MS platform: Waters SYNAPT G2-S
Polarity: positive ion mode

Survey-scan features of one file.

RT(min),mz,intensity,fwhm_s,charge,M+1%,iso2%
10.27,370.868,3.4e2,89,-,-,-
10.27,608.783,3.1e2,25,-,-,-
10.27,286.310,2.7e2,40,-,-,-
10.27,166.133,2.0e2,16,-,-,-
10.33,185.114,8.2e2,253,-,-,-
10.33,449.197,6.4e2,60,-,-,-
10.33,180.112,4.9e2,56,-,-,-
10.33,259.115,4.6e2,137,-,-,-
10.33,175.124,3.6e2,23,-,-,-
10.41,271.188,8.6e2,93,-,-,-
10.41,566.887,7.7e2,76,-,-,-
10.41,289.125,6.9e2,116,-,-,-
10.41,165.139,4.2e2,117,-,-,-
10.41,178.159,3.7e2,53,-,-,-
10.41,719.522,3.5e2,63,-,-,-
10.41,156.080,3.3e2,112,-,-,-
10.41,209.127,3.2e2,40,-,-,-
10.46,338.282,1.9e3,12,-,-,-
10.46,261.130,1.4e3,136,-,-,-
10.46,257.135,1.2e3,245,-,-,-
10.46,610.179,7.4e2,60,-,-,-
10.46,174.082,5.5e2,141,-,-,-
10.46,149.107,5.1e2,224,-,-,-
10.46,244.923,4.7e2,84,-,-,-
10.46,362.149,3.9e2,124,-,-,-
10.46,705.500,3.5e2,48,-,-,-
10.46,192.150,3.4e2,41,-,-,-
10.46,178.097,3.3e2,72,-,-,-
10.46,672.763,3.2e2,117,-,-,-
10.46,249.048,3.1e2,51,-,-,-
10.46,770.850,2.6e2,92,-,-,-
10.46,557.090,2.4e2,36,-,-,-
10.46,556.857,2.4e2,20,-,-,-
10.46,391.155,2.2e2,35,-,-,-
10.52,478.832,5.8e2,28,-,-,-
10.52,137.071,4.0e2,106,-,-,-
10.52,350.252,3.7e2,96,-,-,-
10.52,163.123,3.6e2,193,-,-,-
10.52,488.870,3.0e2,25,-,-,-
10.52,308.205,2.9e2,33,-,-,-
10.52,269.136,2.7e2,25,-,-,-
10.52,172.152,2.4e2,20,-,-,-
10.60,441.354,8.5e2,20,-,-,-
10.60,702.859,4.5e2,68,-,-,-
10.60,329.191,4.0e2,43,-,-,-
10.60,421.227,3.2e2,28,-,-,-
10.60,377.177,3.2e2,20,-,-,-
10.60,505.164,3.1e2,60,-,-,-
10.60,229.104,3.0e2,36,-,-,-
10.60,167.093,2.7e2,35,-,-,-
10.66,164.118,8.7e2,113,-,-,-
10.66,588.805,4.2e2,33,-,-,-
10.66,121.040,4.0e2,108,-,-,-
10.66,337.235,3.6e2,84,-,-,-
10.74,243.120,9.1e2,188,-,-,-
10.74,333.150,6.1e2,125,-,-,-
10.74,229.069,5.9e2,56,-,-,-
10.74,274.171,5.5e2,64,-,-,-
10.74,634.872,3.8e2,124,-,-,-
10.74,164.106,3.6e2,76,-,-,-
10.74,373.220,3.0e2,25,-,-,-
10.74,155.154,2.8e2,48,-,-,-
10.74,533.216,2.5e2,16,-,-,-
10.79,750.773,4.8e2,89,-,-,-
10.79,719.542,3.3e2,40,-,-,-
10.79,593.216,3.3e2,53,-,-,-
10.79,447.890,2.4e2,100,-,-,-
10.87,718.833,8.6e2,117,-,-,-
10.87,776.790,4.4e2,116,-,-,-
10.87,141.102,4.2e2,48,-,-,-
10.87,166.950,2.9e2,31,-,-,-
10.87,241.179,2.7e2,31,-,-,-
10.87,181.108,2.4e2,40,-,-,-
10.93,245.099,1.0e3,241,-,-,-
10.93,326.886,7.5e2,73,-,-,-
10.93,244.925,4.7e2,31,-,-,-
10.93,352.898,4.6e2,56,-,-,-
10.93,114.092,4.5e2,132,-,-,-
10.93,280.096,4.3e2,245,-,-,-
10.93,818.672,3.3e2,40,-,-,-
10.93,203.130,3.2e2,31,-,-,-
10.93,152.082,3.1e2,135,-,-,-
10.93,846.701,3.1e2,53,-,-,-
10.93,380.897,2.9e2,68,-,-,-
10.93,509.195,2.6e2,20,-,-,-
10.99,582.398,1.7e3,28,-,-,-
10.99,207.110,9.9e2,36,-,-,-
10.99,150.102,9.6e2,211,-,-,-
10.99,367.151,5.6e2,20,-,-,-
10.99,178.123,5.4e2,71,-,-,-
10.99,383.125,4.4e2,25,-,-,-
10.99,766.756,3.8e2,64,-,-,-
10.99,194.128,3.8e2,155,-,-,-
10.99,571.408,2.5e2,28,-,-,-
10.99,426.824,2.2e2,28,-,-,-
11.07,638.213,1.4e3,23,-,-,-
11.07,229.068,5.4e2,160,-,-,-
11.07,152.107,3.6e2,109,-,-,-
11.07,126.091,2.8e2,23,-,-,-
11.07,448.884,2.8e2,81,-,-,-
11.07,789.636,2.4e2,28,-,-,-
11.13,566.880,4.6e2,31,-,-,-
11.13,368.425,4.5e2,124,-,-,-
11.13,227.125,4.1e2,133,-,-,-
11.13,376.216,3.7e2,128,-,-,-
11.13,179.130,2.8e2,25,-,-,-
11.13,480.835,2.4e2,36,-,-,-
11.13,168.138,1.9e2,40,-,-,-
11.20,273.166,2.1e3,245,-,-,-
11.20,213.110,1.4e3,225,-,-,-
11.20,187.095,6.0e2,193,-,-,-
11.20,201.110,4.6e2,144,-,-,-
11.20,182.190,3.9e2,40,-,-,-
11.20,241.176,3.5e2,100,-,-,-
11.20,150.091,3.4e2,84,-,-,-
11.20,199.095,2.9e2,72,-,-,-
11.26,122.096,1.5e3,236,-,-,-
11.26,611.420,1.1e3,16,-,-,-
11.26,761.571,4.5e2,40,-,-,-
11.26,216.128,4.3e2,56,-,-,-
11.26,818.775,4.3e2,23,-,-,-
11.26,377.178,3.3e2,21,-,-,-
11.26,455.312,3.3e2,16,-,-,-
11.26,817.671,3.1e2,40,-,-,-
11.26,270.976,2.5e2,28,-,-,-
11.26,624.845,2.0e2,44,-,-,-
11.34,285.203,4.5e2,143,-,-,-
11.34,277.103,3.9e2,188,-,-,-
11.34,190.108,3.3e2,101,-,-,-
11.34,609.255,3.3e2,44,-,-,-
11.34,471.285,2.9e2,15,-,-,-
11.34,803.657,2.6e2,40,-,-,-
11.34,152.022,2.4e2,53,-,-,-
11.40,758.217,7.8e2,25,-,-,-
11.40,734.812,7.1e2,72,-,-,-
11.40,292.072,6.5e2,28,-,-,-
11.40,834.745,4.7e2,53,-,-,-
11.40,192.139,2.8e2,23,-,-,-
11.40,166.950,2.3e2,56,-,-,-
11.46,779.146,1.4e3,20,1,67,75
11.46,389.093,6.7e2,51,-,-,-
11.46,193.134,4.6e2,16,-,-,-
11.46,719.535,3.5e2,35,-,-,-
11.46,118.065,3.5e2,152,-,-,-
11.46,204.124,3.0e2,63,-,-,-
11.46,771.609,2.9e2,31,-,-,-
11.46,788.587,2.9e2,56,-,-,-
11.46,429.316,2.9e2,28,-,-,-
11.46,334.100,2.6e2,36,-,-,-
11.46,810.738,2.4e2,25,-,-,-
11.46,338.109,1.8e2,36,-,-,-
11.53,760.220,5.4e2,23,-,-,-
11.53,498.903,5.0e2,40,-,-,-
11.53,808.743,4.6e2,43,-,-,-
11.53,347.128,4.5e2,104,-,-,-
11.53,683.791,2.4e2,35,-,-,-
11.53,593.220,2.2e2,40,-,-,-
11.59,373.120,1.8e3,40,1,19,-
11.59,598.832,9.4e2,117,-,-,-
11.59,136.112,8.1e2,168,-,-,-
11.59,719.520,6.1e2,52,1,55,-
11.59,425.133,4.4e2,72,-,-,-
11.59,286.951,4.2e2,112,-,-,-
11.59,844.778,3.2e2,36,-,-,-
11.59,493.223,3.0e2,31,-,-,-
11.59,220.143,2.8e2,28,-,-,-
11.59,235.204,2.2e2,41,-,-,-
11.67,355.151,5.5e2,21,-,-,-
11.67,333.151,5.2e2,80,-,-,-
11.67,126.078,4.8e2,136,-,-,-
11.67,229.104,4.4e2,36,-,-,-
11.67,165.102,3.8e2,135,-,-,-
11.67,461.140,3.5e2,52,-,-,-
11.67,350.265,3.1e2,76,-,-,-
11.67,533.219,2.9e2,41,-,-,-
11.67,505.162,2.6e2,84,-,-,-
11.67,177.103,2.4e2,44,-,-,-
11.67,810.745,2.4e2,31,-,-,-
11.67,195.110,1.9e2,56,-,-,-
11.73,233.077,9.1e2,201,-,-,-
11.73,485.299,7.2e2,25,-,-,-
11.73,147.091,4.7e2,165,-,-,-
11.73,371.125,4.2e2,20,-,-,-
11.73,274.097,3.4e2,160,-,-,-
11.73,172.112,3.4e2,76,-,-,-
11.73,789.594,3.3e2,43,-,-,-
11.73,159.094,3.3e2,33,-,-,-
11.73,609.262,3.2e2,28,-,-,-
11.73,121.076,2.6e2,92,-,-,-
11.73,302.924,2.3e2,56,-,-,-
11.73,218.129,2.0e2,35,-,-,-
11.81,236.165,6.3e2,56,-,-,-
11.81,153.102,5.5e2,48,-,-,-
11.81,151.123,4.9e2,238,-,-,-
11.81,612.183,4.2e2,33,-,-,-
11.81,441.105,3.4e2,68,-,-,-
11.81,188.119,3.2e2,76,-,-,-
11.81,600.834,2.7e2,20,-,-,-
11.81,181.114,2.3e2,40,-,-,-
11.81,658.789,2.2e2,48,-,-,-
